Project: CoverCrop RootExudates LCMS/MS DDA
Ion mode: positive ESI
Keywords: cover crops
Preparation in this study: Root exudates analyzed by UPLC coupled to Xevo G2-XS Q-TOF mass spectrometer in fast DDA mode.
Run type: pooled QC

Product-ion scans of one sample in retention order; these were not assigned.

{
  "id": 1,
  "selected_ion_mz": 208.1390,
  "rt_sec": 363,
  "mass": [84.961, 119.088, 194.090, 95.086, 77.040, 79.057, 93.071, 110.105, 162.062, 105.071, 153.072, 79.062, 93.076, 149.138, 107.076, 81.067, 163.115, 179.085],
  "I": [100, 12, 9, 9, 8, 8, 7, 7, 7, 7, 6, 5, 5, 5, 4, 4, 4, 4]
}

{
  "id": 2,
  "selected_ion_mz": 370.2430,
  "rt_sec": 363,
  "mass": [114.092, 100.116, 266.219, 354.174, 301.259, 210.162, 370.245, 138.131, 352.190, 183.058, 320.245, 181.104, 121.102, 258.140, 124.117, 209.061, 308.265, 147.081],
  "I": [100, 13, 13, 11, 11, 11, 10, 8, 7, 7, 7, 7, 6, 6, 6, 6, 6, 6]
}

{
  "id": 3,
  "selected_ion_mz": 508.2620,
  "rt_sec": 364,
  "mass": [379.777, 436.814, 380.279, 459.907, 203.108],
  "I": [100, 82, 59, 54, 48]
}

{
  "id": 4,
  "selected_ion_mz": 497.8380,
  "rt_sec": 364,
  "mass": [114.092, 268.219, 324.758, 196.171, 325.261, 397.312, 220.190, 210.153, 341.245, 114.100, 435.328, 209.164, 266.212, 322.251, 333.268, 228.157, 213.196, 276.738],
  "I": [100, 61, 56, 52, 43, 42, 42, 40, 39, 36, 34, 33, 31, 31, 31, 27, 26, 25]
}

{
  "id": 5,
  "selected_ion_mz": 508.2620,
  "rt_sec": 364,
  "mass": [114.091, 286.191, 360.268, 387.139, 343.224, 379.768, 291.147, 283.244, 380.283, 295.118, 360.216],
  "I": [100, 88, 79, 78, 75, 72, 68, 66, 65, 61, 61]
}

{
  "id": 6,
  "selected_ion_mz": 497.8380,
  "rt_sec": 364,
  "mass": [268.216, 114.093, 324.754, 210.149, 228.159, 209.171, 323.234, 341.248, 100.113, 114.086, 212.175, 283.244, 333.767, 155.132, 333.271, 276.724, 267.731, 268.719],
  "I": [100, 94, 86, 71, 69, 65, 65, 59, 54, 51, 49, 49, 43, 42, 40, 40, 37, 37]
}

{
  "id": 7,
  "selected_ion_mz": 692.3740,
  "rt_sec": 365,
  "mass": [670.323, 316.215, 393.236, 407.171, 584.309, 668.093, 622.761, 394.233, 684.452, 492.249, 683.279, 536.235, 684.937],
  "I": [100, 99, 99, 92, 90, 85, 78, 75, 75, 74, 65, 61, 61]
}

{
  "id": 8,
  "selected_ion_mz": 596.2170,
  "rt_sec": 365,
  "mass": [149.026, 281.106, 473.135, 473.153, 149.016, 89.061, 431.856, 237.082, 224.134, 394.678, 193.057, 388.193, 408.194, 496.295, 579.318, 438.832, 172.132, 237.072],
  "I": [100, 56, 32, 25, 23, 20, 20, 13, 10, 9, 8, 7, 7, 7, 7, 7, 7, 7]
}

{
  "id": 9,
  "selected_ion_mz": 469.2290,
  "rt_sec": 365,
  "mass": [210.156, 245.027, 337.253, 354.258, 156.085, 114.090, 388.132, 233.111, 296.100, 135.081, 149.029, 424.143, 148.046, 437.202, 384.332, 139.071, 423.199, 114.098],
  "I": [100, 69, 55, 52, 49, 40, 40, 39, 37, 34, 33, 33, 32, 31, 30, 30, 30, 29]
}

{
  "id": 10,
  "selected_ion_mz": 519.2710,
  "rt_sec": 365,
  "mass": [114.096, 183.158, 196.171, 115.098, 372.160, 365.149, 254.174, 434.340, 342.022, 386.303, 314.244, 501.145, 121.102, 381.290, 488.272, 501.249, 452.310, 213.090],
  "I": [100, 95, 80, 69, 66, 66, 65, 64, 62, 61, 59, 59, 57, 56, 55, 55, 51, 50]
}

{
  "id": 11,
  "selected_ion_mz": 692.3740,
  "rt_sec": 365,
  "mass": [630.290, 640.622, 671.306, 675.277, 480.352, 602.257, 535.906, 569.232, 638.279, 549.573, 612.331, 437.156, 675.300, 205.049, 612.727, 435.190, 384.167, 373.394],
  "I": [100, 92, 78, 74, 67, 60, 55, 55, 55, 54, 52, 51, 49, 48, 48, 47, 46, 45]
}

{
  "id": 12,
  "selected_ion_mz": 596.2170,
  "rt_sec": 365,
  "mass": [149.021, 149.031, 473.146, 281.112, 581.377, 147.124, 353.231, 560.308, 588.923, 463.362, 227.087, 574.335, 213.209, 474.153, 114.092, 596.218, 193.047, 359.291],
  "I": [100, 45, 33, 31, 26, 26, 23, 21, 21, 20, 18, 18, 17, 16, 16, 16, 15, 15]
}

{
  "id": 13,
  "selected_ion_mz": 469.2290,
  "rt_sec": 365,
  "mass": [341.260, 452.315, 396.822, 227.180, 439.372, 296.236, 262.187, 229.042, 304.220, 351.174, 405.273, 217.109, 452.193, 167.070, 177.127, 283.195, 109.066, 110.078],
  "I": [100, 67, 62, 61, 59, 58, 55, 53, 53, 52, 47, 46, 45, 44, 43, 43, 42, 42]
}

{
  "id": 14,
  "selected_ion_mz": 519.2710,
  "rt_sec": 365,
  "mass": [444.325, 114.094, 333.269, 210.147, 207.075, 397.322, 114.089, 196.185, 367.291, 364.091, 502.350, 381.287, 461.300, 252.192, 220.190, 217.108, 486.776, 397.307],
  "I": [100, 89, 71, 68, 66, 59, 57, 52, 50, 45, 44, 41, 40, 39, 39, 38, 38, 36]
}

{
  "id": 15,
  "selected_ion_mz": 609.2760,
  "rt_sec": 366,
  "mass": [203.082, 146.060, 208.134, 120.081, 180.138, 384.155, 601.941, 353.188, 327.135, 282.115, 182.080, 204.085, 118.069, 339.128, 538.403, 239.101, 147.065, 180.148],
  "I": [100, 64, 22, 12, 12, 11, 11, 10, 10, 9, 8, 7, 7, 6, 5, 5, 5, 5]
}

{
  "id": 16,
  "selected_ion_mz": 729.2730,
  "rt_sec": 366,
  "mass": [346.136, 203.090, 384.157, 289.117, 203.079, 146.067, 441.171, 385.161, 167.108, 548.212, 350.155, 146.055, 508.375, 689.500, 491.177, 650.218, 206.121, 466.272],
  "I": [100, 75, 73, 67, 48, 39, 29, 27, 23, 23, 23, 22, 21, 19, 18, 17, 17, 15]
}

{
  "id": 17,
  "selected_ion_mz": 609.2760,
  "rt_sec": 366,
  "mass": [203.083, 146.061, 180.139, 601.943, 282.116, 208.133, 538.410, 204.086, 120.082, 175.095, 384.167, 327.132, 226.147, 481.861, 353.186, 529.401, 591.288, 182.080],
  "I": [100, 63, 25, 21, 17, 16, 15, 9, 7, 6, 6, 6, 6, 6, 6, 6, 6, 5]
}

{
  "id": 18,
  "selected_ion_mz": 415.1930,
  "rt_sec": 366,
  "mass": [114.092, 415.192, 190.131, 110.071, 182.164, 97.034, 107.095, 156.087, 210.153, 317.115, 334.159, 333.222, 116.019, 113.111, 347.137, 203.082, 333.210, 370.772],
  "I": [100, 67, 55, 54, 42, 37, 33, 32, 31, 31, 31, 29, 29, 28, 27, 26, 24, 24]
}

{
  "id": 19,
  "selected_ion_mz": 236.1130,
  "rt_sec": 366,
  "mass": [221.119, 206.092, 182.108, 98.985, 220.123, 136.079, 69.038, 177.136, 181.076, 222.121, 173.070, 91.054, 203.088, 120.085, 208.111, 106.069, 149.911, 222.135],
  "I": [100, 25, 21, 18, 17, 17, 13, 13, 11, 11, 10, 10, 10, 9, 9, 9, 9, 9]
}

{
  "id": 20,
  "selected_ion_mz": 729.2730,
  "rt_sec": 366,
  "mass": [384.159, 203.084, 685.170, 720.003, 729.263, 687.210, 552.437, 441.173, 289.110, 346.132, 417.183, 441.187, 433.211, 123.119, 275.100, 481.386, 511.220, 566.732],
  "I": [100, 86, 41, 39, 37, 26, 23, 22, 17, 17, 17, 17, 16, 15, 15, 15, 15, 15]
}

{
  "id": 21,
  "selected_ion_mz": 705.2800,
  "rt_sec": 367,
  "mass": [705.291, 661.263, 265.081, 661.239, 481.753, 393.294, 507.289, 223.125, 589.152, 590.376, 687.379, 363.241, 494.199, 213.085, 620.958, 127.045, 285.127, 652.284],
  "I": [100, 2, 2, 1, 1, 1, 1, 1, 1, 1, 1, 1, 1, 1, 1, 1, 1, 1]
}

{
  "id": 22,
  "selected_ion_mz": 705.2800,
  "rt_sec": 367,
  "mass": [372.015, 467.751, 660.241, 605.225, 593.335, 524.318, 353.245, 362.105, 684.950, 265.067, 350.989, 302.186, 151.086, 319.129, 486.251, 594.912, 228.117, 263.062],
  "I": [100, 85, 80, 70, 68, 66, 63, 62, 61, 60, 60, 56, 53, 53, 53, 53, 52, 52]
}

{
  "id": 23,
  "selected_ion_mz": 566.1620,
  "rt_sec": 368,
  "mass": [291.071, 285.058, 320.096, 334.116, 396.091, 302.088, 386.115, 387.108, 471.128, 405.106, 330.081, 405.126, 321.104, 459.128, 286.059, 414.099, 261.059, 437.135],
  "I": [100, 83, 70, 45, 42, 41, 33, 29, 24, 21, 21, 18, 18, 14, 12, 12, 11, 11]
}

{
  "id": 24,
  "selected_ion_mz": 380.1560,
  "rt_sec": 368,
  "mass": [246.112, 245.104, 218.115, 352.183, 206.137, 119.009, 88.043, 362.237, 128.113, 114.093, 234.161, 270.114, 352.201, 362.290, 363.180, 275.158, 263.145, 261.163],
  "I": [100, 76, 13, 10, 10, 10, 9, 9, 9, 8, 8, 8, 8, 8, 7, 7, 7, 7]
}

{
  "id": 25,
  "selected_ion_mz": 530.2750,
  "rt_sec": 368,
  "mass": [372.203, 446.268, 162.074, 471.233, 358.260, 254.879, 391.111],
  "I": [100, 74, 66, 61, 57, 55, 53]
}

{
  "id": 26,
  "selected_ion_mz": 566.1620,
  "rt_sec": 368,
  "mass": [291.072, 320.100, 285.061, 386.111, 405.111, 334.113, 302.087, 396.095, 330.081, 436.817, 387.115, 414.103, 178.051, 405.128, 530.732, 321.097, 473.837, 453.123],
  "I": [100, 98, 94, 53, 46, 41, 39, 38, 26, 22, 17, 15, 13, 13, 12, 12, 12, 11]
}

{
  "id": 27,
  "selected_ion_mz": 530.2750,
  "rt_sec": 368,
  "mass": [432.254, 474.407, 277.125, 455.357, 468.274, 114.092, 438.355, 245.106, 163.146, 495.248, 89.064],
  "I": [100, 77, 57, 57, 56, 55, 50, 49, 47, 40, 39]
}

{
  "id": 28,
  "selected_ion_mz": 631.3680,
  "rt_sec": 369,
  "mass": [437.342, 455.354, 456.358, 438.347, 613.382, 614.384, 349.236, 419.329, 533.378, 613.353, 497.371, 215.140, 503.941, 187.148, 249.184, 213.163, 188.122, 549.096],
  "I": [100, 86, 26, 26, 10, 7, 4, 3, 3, 3, 3, 3, 2, 2, 2, 2, 2, 2]
}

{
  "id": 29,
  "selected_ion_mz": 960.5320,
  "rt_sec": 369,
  "mass": [458.373, 457.367, 476.382, 191.182, 616.397, 439.356, 475.373, 615.402, 814.468, 440.366, 634.402, 456.352, 633.395, 652.422, 474.361, 455.351, 651.405, 475.392],
  "I": [100, 83, 40, 37, 33, 23, 21, 20, 20, 18, 15, 15, 11, 11, 10, 10, 10, 10]
}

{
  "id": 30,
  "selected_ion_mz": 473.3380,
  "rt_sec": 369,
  "mass": [231.175, 455.356, 419.335, 189.165, 175.149, 233.153, 161.138, 187.151, 133.105, 245.189, 173.141, 173.129, 210.152, 438.353, 105.070, 437.340, 232.182, 203.180],
  "I": [100, 76, 39, 38, 31, 29, 29, 25, 25, 23, 23, 21, 20, 20, 19, 19, 18, 18]
}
